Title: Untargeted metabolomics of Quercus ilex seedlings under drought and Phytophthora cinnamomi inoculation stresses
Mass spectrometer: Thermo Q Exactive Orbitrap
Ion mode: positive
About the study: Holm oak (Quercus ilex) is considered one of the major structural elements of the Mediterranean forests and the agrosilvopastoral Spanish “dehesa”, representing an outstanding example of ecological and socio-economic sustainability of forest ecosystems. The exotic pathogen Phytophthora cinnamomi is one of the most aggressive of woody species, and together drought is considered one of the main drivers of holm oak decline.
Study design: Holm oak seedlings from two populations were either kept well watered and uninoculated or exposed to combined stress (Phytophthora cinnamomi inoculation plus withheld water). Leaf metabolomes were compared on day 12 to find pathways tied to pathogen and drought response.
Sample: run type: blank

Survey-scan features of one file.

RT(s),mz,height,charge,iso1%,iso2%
812,104.9632,8.2e6,-,-,-
812,129.0544,3.4e6,-,-,-
813,163.9764,6.3e7,-,-,-
813,102.9700,2.1e6,-,-,-
814,122.9737,2.0e6,-,-,-
815,150.9686,2.1e6,-,-,-
816,163.9764,6.0e7,-,-,-
816,181.9869,7.6e6,-,-,-
816,229.9271,7.5e6,-,-,-
819,159.0129,7.4e6,-,-,-
820,129.0544,3.6e6,-,-,-
822,98.9840,6.6e7,-,-,-
823,98.9840,6.2e7,-,-,-
826,129.0544,3.3e6,-,-,-
830,163.9764,4.1e7,-,-,-
832,98.9840,6.5e7,-,-,-
832,163.9764,3.7e7,-,-,-
834,163.9764,3.6e7,-,-,-
836,98.9840,6.5e7,-,-,-
840,98.9840,6.4e7,-,-,-
843,98.9840,6.3e7,-,-,-
845,98.9840,5.7e7,-,-,-
846,129.0544,3.1e6,-,-,-
849,196.9609,2.4e6,-,-,-
850,129.0544,2.9e6,-,-,-
851,163.9764,2.0e7,-,-,-
852,129.0544,3.1e6,-,-,-
857,98.9840,5.8e7,-,-,-
860,98.9840,5.4e7,-,-,-
861,129.0544,2.9e6,-,-,-
863,177.9556,3.7e6,-,-,-
863,172.9921,2.4e6,-,-,-
863,98.9840,5.4e7,-,-,-
867,98.9840,5.1e7,-,-,-
868,215.9114,2.2e6,-,-,-
869,129.0544,2.8e6,-,-,-
870,158.9611,5.1e6,-,-,-
871,206.0446,2.1e6,-,-,-
872,163.9400,2.0e6,-,-,-
872,98.9841,5.0e7,-,-,-
872,135.9452,3.9e6,-,-,-
873,98.9840,4.9e7,-,-,-
873,129.0544,2.8e6,-,-,-
885,129.0544,2.4e6,-,-,-
893,129.0544,2.2e6,-,-,-
894,98.9841,4.0e7,-,-,-
